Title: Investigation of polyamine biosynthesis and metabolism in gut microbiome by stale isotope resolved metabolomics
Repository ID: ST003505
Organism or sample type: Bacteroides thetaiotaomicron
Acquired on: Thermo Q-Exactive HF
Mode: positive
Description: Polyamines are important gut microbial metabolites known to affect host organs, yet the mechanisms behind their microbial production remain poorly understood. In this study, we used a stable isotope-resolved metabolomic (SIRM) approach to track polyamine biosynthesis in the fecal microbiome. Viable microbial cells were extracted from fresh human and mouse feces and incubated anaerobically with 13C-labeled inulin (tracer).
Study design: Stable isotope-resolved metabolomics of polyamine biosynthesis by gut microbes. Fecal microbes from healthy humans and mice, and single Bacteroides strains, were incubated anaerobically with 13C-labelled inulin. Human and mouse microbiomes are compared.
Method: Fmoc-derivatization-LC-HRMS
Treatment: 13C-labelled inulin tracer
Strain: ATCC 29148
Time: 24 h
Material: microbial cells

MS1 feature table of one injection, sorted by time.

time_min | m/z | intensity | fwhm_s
11.51 | 326.197 | 5.5e6 | 6
11.51 | 330.264 | 2.4e6 | 24
11.51 | 214.217 | 1.4e6 | 8
11.51 | 384.207 | 1.2e6 | 7
11.51 | 312.253 | 8.9e5 | 23
11.52 | 533.243 | 6.3e6 | 2
11.52 | 308.164 | 6.2e6 | 8
11.52 | 569.241 | 4.5e6 | 2
11.52 | 190.050 | 3.9e6 | 8
11.52 | 540.426 | 3.5e6 | 2
11.52 | 563.254 | 2.9e6 | 2
11.52 | 354.336 | 2.9e6 | 5
11.52 | 118.087 | 2.7e6 | 44
11.52 | 612.483 | 2.3e6 | 8
11.52 | 457.368 | 2.2e6 | 2
11.52 | 358.368 | 2.1e6 | 2
11.52 | 149.016 | 2.0e6 | 5
11.52 | 268.264 | 1.9e6 | 25
11.52 | 383.175 | 1.9e6 | 3
11.52 | 336.326 | 1.7e6 | 2
11.52 | 555.225 | 1.7e6 | 2
11.52 | 282.279 | 1.6e6 | 4
11.52 | 205.097 | 1.3e6 | 2
11.52 | 415.212 | 1.3e6 | 4
11.52 | 719.311 | 1.3e6 | 2
11.52 | 284.295 | 1.3e6 | 4
11.52 | 188.071 | 1.2e6 | 3
11.52 | 164.071 | 1.0e6 | 2
11.52 | 279.177 | 1.0e6 | 8
11.52 | 556.530 | 1.0e6 | 6
11.52 | 258.041 | 9.5e5 | 7
11.52 | 424.365 | 9.5e5 | 10
11.52 | 91.055 | 8.9e5 | 8
11.52 | 482.196 | 8.3e5 | 7
11.52 | 388.154 | 8.0e5 | 2
11.52 | 523.317 | 7.7e5 | 7
11.53 | 317.115 | 4.4e6 | 8
11.53 | 302.144 | 4.1e6 | 8
11.53 | 323.273 | 9.2e5 | 8
11.53 | 320.081 | 8.0e5 | 10
11.54 | 579.293 | 1.3e6 | 6
11.55 | 121.029 | 3.6e6 | 8
11.55 | 85.077 | 1.5e6 | 5
11.55 | 429.220 | 1.1e6 | 6
11.56 | 441.373 | 5.0e6 | 10
11.56 | 437.209 | 3.1e6 | 6
11.56 | 306.119 | 2.7e6 | 8
11.56 | 307.138 | 2.0e6 | 7
11.56 | 445.195 | 2.0e6 | 5
11.56 | 318.646 | 1.5e6 | 8
11.56 | 551.800 | 1.5e6 | 6
11.56 | 412.724 | 1.3e6 | 10
11.56 | 420.710 | 1.1e6 | 8
11.56 | 559.786 | 8.7e5 | 5
11.56 | 379.084 | 8.2e5 | 10
11.57 | 209.089 | 3.0e6 | 10
11.57 | 208.069 | 1.3e6 | 10
11.57 | 167.034 | 8.1e5 | 8
11.57 | 324.217 | 7.6e5 | 10
11.58 | 83.061 | 3.2e6 | 3
11.58 | 124.087 | 2.2e6 | 5
11.58 | 110.072 | 2.1e6 | 2
11.58 | 111.092 | 1.3e6 | 5
11.58 | 126.103 | 1.1e6 | 4
11.58 | 101.071 | 9.9e5 | 3
11.58 | 97.076 | 9.7e5 | 4
11.58 | 87.092 | 9.6e5 | 5
11.58 | 122.071 | 9.5e5 | 5
11.59 | 663.454 | 9.1e5 | 13
11.60 | 212.143 | 6.6e6 | 8
11.60 | 352.339 | 4.1e6 | 33
11.60 | 423.362 | 2.7e6 | 10
11.60 | 455.352 | 2.0e6 | 9
11.60 | 283.263 | 1.7e6 | 14
11.60 | 442.376 | 1.6e6 | 8
11.60 | 502.201 | 8.8e5 | 5
11.61 | 427.165 | 7.0e6 | 2
11.61 | 182.081 | 6.6e6 | 3
11.61 | 360.159 | 3.2e6 | 3
11.61 | 338.342 | 3.2e6 | 4
11.61 | 569.241 | 1.9e6 | 2
11.63 | 85.077 | 2.8e6 | 3
11.63 | 385.296 | 1.2e6 | 32
11.64 | 324.326 | 1.8e6 | 9
11.64 | 205.195 | 1.6e6 | 9
11.64 | 425.175 | 1.2e6 | 6
11.64 | 433.161 | 9.8e5 | 8
11.64 | 265.253 | 8.0e5 | 13
11.68 | 98.512 | 6.1e6 | 13
11.68 | 211.075 | 1.6e6 | 7
11.69 | 529.695 | 1.1e6 | 5
11.69 | 536.826 | 1.0e6 | 5
11.70 | 181.092 | 1.4e6 | 12
11.70 | 843.548 | 1.2e6 | 15
11.70 | 552.719 | 1.2e6 | 13
11.70 | 828.323 | 1.1e6 | 11
11.71 | 286.099 | 5.2e6 | 16
11.71 | 313.182 | 1.1e6 | 12
11.72 | 124.087 | 6.2e6 | 3
11.72 | 512.504 | 5.5e6 | 12
